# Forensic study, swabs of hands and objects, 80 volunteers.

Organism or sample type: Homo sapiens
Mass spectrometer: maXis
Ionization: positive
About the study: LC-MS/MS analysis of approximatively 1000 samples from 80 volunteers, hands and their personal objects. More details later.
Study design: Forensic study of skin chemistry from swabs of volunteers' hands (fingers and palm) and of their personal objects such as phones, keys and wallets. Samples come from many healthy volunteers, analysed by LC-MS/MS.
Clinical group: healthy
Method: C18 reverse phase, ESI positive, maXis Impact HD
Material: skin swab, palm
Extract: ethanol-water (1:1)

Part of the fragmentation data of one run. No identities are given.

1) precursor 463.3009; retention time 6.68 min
89.059 22, 113.132 18, 133.083 33, 177.106 16,
254.143 14, 265.158 15, 439.264 21, 454.824 16,
457.286 29, 463.303 100

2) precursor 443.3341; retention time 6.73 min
182.096 10, 210.107 11, 213.254 11, 245.176 9,
249.858 10, 289.251 10, 329.210 10, 385.156 9,
424.404 10, 443.334 100

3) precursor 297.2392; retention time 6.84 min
93.070 5, 97.103 4, 143.874 4, 145.011 4,
167.103 4, 175.149 4, 231.052 5, 279.267 5,
281.267 4, 297.240 100

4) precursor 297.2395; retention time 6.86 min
83.091 26, 91.054 32, 93.075 27, 97.093 26,
153.126 28, 212.129 32, 245.229 28, 263.236 38,
281.239 30, 297.241 100

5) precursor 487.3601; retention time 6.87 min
137.058 13, 144.072 12, 215.141 12, 241.115 11,
298.264 22, 313.263 20, 383.294 12, 424.334 13,
485.296 16, 487.355 100

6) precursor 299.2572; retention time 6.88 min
95.085 66, 109.101 84, 123.115 45, 125.134 50,
153.171 51, 166.139 51, 245.227 79, 263.236 52,
264.238 44, 281.243 100

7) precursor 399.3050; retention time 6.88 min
124.993 11, 145.107 11, 245.070 11, 285.232 16,
311.293 30, 362.264 14, 373.196 12, 383.329 12,
397.332 12, 399.307 100

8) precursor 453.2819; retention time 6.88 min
89.060 23, 148.864 26, 162.102 23, 169.041 32,
281.164 26, 407.298 25, 422.735 26, 451.295 39,
451.373 28, 453.281 100

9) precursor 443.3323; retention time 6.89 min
89.058 11, 114.059 11, 139.109 16, 167.103 13,
231.139 11, 275.281 11, 293.244 11, 336.270 13,
401.271 13, 443.330 100

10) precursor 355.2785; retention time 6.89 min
97.017 17, 117.071 19, 220.937 20, 305.168 20,
313.294 29, 331.307 34, 332.302 22, 335.177 21,
353.359 18, 355.284 100

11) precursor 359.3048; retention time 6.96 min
105.069 32, 110.098 31, 123.111 30, 189.163 31,
203.175 39, 229.197 29, 231.207 26, 243.202 30,
299.273 35, 359.307 100

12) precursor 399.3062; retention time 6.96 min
129.020 16, 185.077 11, 227.128 9, 257.175 9,
259.165 10, 311.300 14, 312.302 12, 339.271 16,
397.258 11, 399.310 100

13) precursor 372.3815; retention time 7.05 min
109.100 54, 112.077 96, 113.093 54, 123.114 57,
131.078 100, 207.113 57, 257.175 62, 263.234 55,
274.171 57, 354.368 92

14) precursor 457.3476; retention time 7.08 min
95.084 8, 101.054 5, 203.086 4, 237.153 4,
267.097 5, 269.217 4, 300.019 4, 322.757 5,
416.488 4, 457.350 100

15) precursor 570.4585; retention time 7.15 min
85.028 50, 89.068 48, 133.088 69, 243.160 54,
432.204 50, 489.286 49, 566.079 48, 568.451 58,
568.910 54, 570.457 100

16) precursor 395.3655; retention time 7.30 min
107.072 59, 123.124 30, 143.085 29, 159.113 59,
161.128 31, 171.110 27, 174.135 32, 256.208 26,
393.212 31, 395.366 100

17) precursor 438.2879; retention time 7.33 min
89.060 13, 133.085 11, 134.102 8, 151.096 18,
153.052 8, 164.105 8, 329.188 10, 339.288 8,
435.268 8, 438.287 100

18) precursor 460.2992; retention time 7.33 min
83.906 85, 107.087 78, 177.103 75, 181.089 72,
308.193 78, 351.695 68, 383.305 100, 424.318 68,
449.320 64, 458.332 75

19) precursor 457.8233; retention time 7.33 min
111.121 71, 155.071 65, 203.093 61, 205.181 60,
210.109 100, 215.124 65, 313.209 75, 338.296 68,
449.318 63, 455.334 67

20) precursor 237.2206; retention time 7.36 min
109.098 53, 123.115 60, 124.125 49, 131.963 37,
135.115 39, 137.135 39, 151.152 39, 192.142 38,
194.952 36, 219.209 100

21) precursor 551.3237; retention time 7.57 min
178.002 6, 228.136 7, 377.298 6, 471.361 100,
471.460 6, 472.370 33, 473.377 13, 537.005 6,
543.350 6, 549.354 9

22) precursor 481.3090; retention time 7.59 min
124.079 43, 125.091 44, 133.096 50, 232.138 47,
279.204 60, 315.283 44, 342.124 45, 350.715 49,
383.321 100, 476.327 45

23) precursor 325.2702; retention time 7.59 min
95.083 77, 109.102 61, 142.126 83, 177.156 57,
237.227 56, 281.254 54, 303.273 65, 309.231 56,
323.253 59, 325.268 100

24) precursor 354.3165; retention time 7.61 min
111.123 62, 117.062 58, 130.075 68, 186.050 61,
296.302 59, 331.304 81, 332.315 85, 346.158 58,
349.311 62, 354.320 100

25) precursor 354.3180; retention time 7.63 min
77.006 29, 99.061 32, 127.094 19, 139.081 20,
313.294 24, 323.178 18, 331.296 100, 332.301 55,
333.316 21, 354.316 84

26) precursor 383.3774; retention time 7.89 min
139.138 10, 172.140 12, 187.037 12, 205.051 15,
218.091 11, 251.112 12, 308.732 11, 311.357 12,
359.251 14, 383.379 100

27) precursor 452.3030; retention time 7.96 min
154.151 18, 188.108 17, 189.107 18, 254.152 31,
265.181 19, 315.127 18, 327.297 17, 329.191 35,
450.326 18, 452.301 100

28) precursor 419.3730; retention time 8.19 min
81.074 50, 114.134 41, 187.838 47, 196.114 46,
274.276 48, 320.280 43, 353.296 100, 401.227 41,
417.288 61, 419.377 87

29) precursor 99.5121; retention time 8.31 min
97.016 56, 99.516 100

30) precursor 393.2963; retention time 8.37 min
147.111 42, 149.022 100, 151.111 42, 159.114 42,
215.183 38, 257.242 36, 291.188 36, 376.364 50,
391.283 37, 393.295 90

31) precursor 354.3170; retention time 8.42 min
97.047 23, 109.103 18, 113.076 25, 131.086 39,
145.109 21, 149.102 20, 313.021 19, 314.296 24,
331.303 100, 354.317 79

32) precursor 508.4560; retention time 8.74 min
89.060 15, 97.102 7, 113.129 10, 133.084 27,
164.976 6, 239.149 19, 491.426 100, 492.430 42,
493.433 10, 508.453 32

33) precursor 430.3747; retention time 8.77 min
163.106 40, 213.158 35, 233.223 25, 249.169 25,
395.367 31, 413.390 38, 424.915 25, 427.363 42,
428.365 44, 430.375 100

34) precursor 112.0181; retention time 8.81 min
88.005 83, 92.010 69, 97.008 67, 98.006 100,
100.010 89, 108.006 56, 109.019 77, 109.094 60,
110.014 80, 112.018 77

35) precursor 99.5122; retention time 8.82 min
80.939 51, 82.939 50, 88.003 94, 89.000 91,
96.956 69, 97.007 100

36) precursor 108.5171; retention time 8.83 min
95.119 9, 98.018 100

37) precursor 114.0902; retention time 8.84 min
90.000 30, 90.944 12, 108.944 12, 114.093 100

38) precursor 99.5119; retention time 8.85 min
89.002 100, 97.003 77

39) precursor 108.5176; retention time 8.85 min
98.008 100

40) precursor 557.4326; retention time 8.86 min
81.032 43, 187.141 43, 210.119 47, 211.126 43,
211.146 48, 227.128 59, 369.342 57, 441.300 46,
470.345 51, 555.414 100

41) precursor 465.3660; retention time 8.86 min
140.996 11, 149.054 9, 180.826 12, 198.174 10,
283.261 16, 285.070 9, 347.291 11, 423.241 9,
447.411 12, 465.368 100

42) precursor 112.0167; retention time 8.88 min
89.003 60, 95.065 20, 97.011 77, 98.012 62,
100.014 92, 100.038 16, 101.015 77, 106.018 100,
109.016 71, 109.071 31

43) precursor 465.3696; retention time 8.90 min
149.026 12, 225.057 12, 253.310 12, 277.154 15,
300.322 16, 447.378 14, 447.414 12, 451.195 12,
463.367 28, 465.368 100

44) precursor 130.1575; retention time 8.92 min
86.093 13, 93.054 14, 97.029 4, 111.016 5,
122.085 14, 130.159 100

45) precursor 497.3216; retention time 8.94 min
133.085 31, 137.130 31, 225.042 35, 230.185 37,
244.131 32, 383.274 29, 455.312 33, 494.565 45,
495.570 64, 497.329 100

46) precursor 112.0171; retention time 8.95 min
96.900 41, 99.508 29, 99.526 50, 99.551 30,
100.507 54, 101.234 23, 101.509 34, 108.518 100,
109.023 68, 109.513 72

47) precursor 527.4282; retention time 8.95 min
107.965 79, 125.061 79, 323.142 84, 399.385 80,
518.606 100, 524.373 80, 524.606 86, 524.649 100,
525.008 86, 525.387 95

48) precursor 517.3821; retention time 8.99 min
108.087 24, 184.896 16, 199.997 16, 215.025 19,
233.117 43, 251.124 21, 457.317 19, 514.407 20,
515.363 25, 517.383 100

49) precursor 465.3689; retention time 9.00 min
90.976 45, 122.098 53, 181.945 43, 193.124 46,
195.121 71, 198.146 56, 340.383 67, 380.221 51,
436.861 53, 465.362 100

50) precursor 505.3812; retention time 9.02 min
255.193 29, 255.250 36, 268.265 26, 306.214 27,
311.717 29, 366.148 31, 429.279 29, 503.293 49,
503.369 31, 505.389 100

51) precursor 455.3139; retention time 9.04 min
158.962 13, 201.123 12, 298.262 12, 387.239 13,
415.256 12, 436.397 12, 452.513 16, 453.357 100,
453.517 18, 455.315 60

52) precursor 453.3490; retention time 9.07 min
85.063 93, 110.072 93, 134.119 90, 140.079 84,
187.157 91, 189.017 89, 201.013 80, 201.122 76,
203.178 86, 436.862 100

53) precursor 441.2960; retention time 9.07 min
157.085 29, 162.003 29, 170.998 33, 226.221 32,
227.251 29, 253.250 41, 438.508 41, 438.958 35,
439.500 34, 441.291 100

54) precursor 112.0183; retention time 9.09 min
79.000 90, 83.062 39, 97.009 71, 100.014 74,
106.022 100, 109.025 35, 110.013 83

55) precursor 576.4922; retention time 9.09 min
164.922 47, 190.076 28, 283.234 25, 318.170 25,
392.739 28, 541.340 26, 573.407 28, 574.400 28,
574.763 32, 576.498 100

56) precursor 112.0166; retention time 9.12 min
91.014 52, 97.011 100, 100.008 46, 109.011 49

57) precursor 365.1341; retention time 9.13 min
129.982 23, 158.957 27, 185.115 28, 193.102 30,
254.190 24, 285.279 22, 324.333 22, 347.298 23,
363.229 22, 365.133 100

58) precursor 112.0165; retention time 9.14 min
88.005 69, 94.885 43, 97.009 43, 98.005 50,
100.017 64, 101.013 87, 106.018 100, 109.017 46,
110.011 39

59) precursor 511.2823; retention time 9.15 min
95.087 11, 99.080 12, 142.937 100, 160.952 14,
315.190 11, 489.794 12, 494.383 10, 508.578 14,
509.341 10, 511.280 37

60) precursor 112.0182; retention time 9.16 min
98.001 100, 99.947 89, 101.910 79, 105.111 96,
109.117 25, 109.961 39
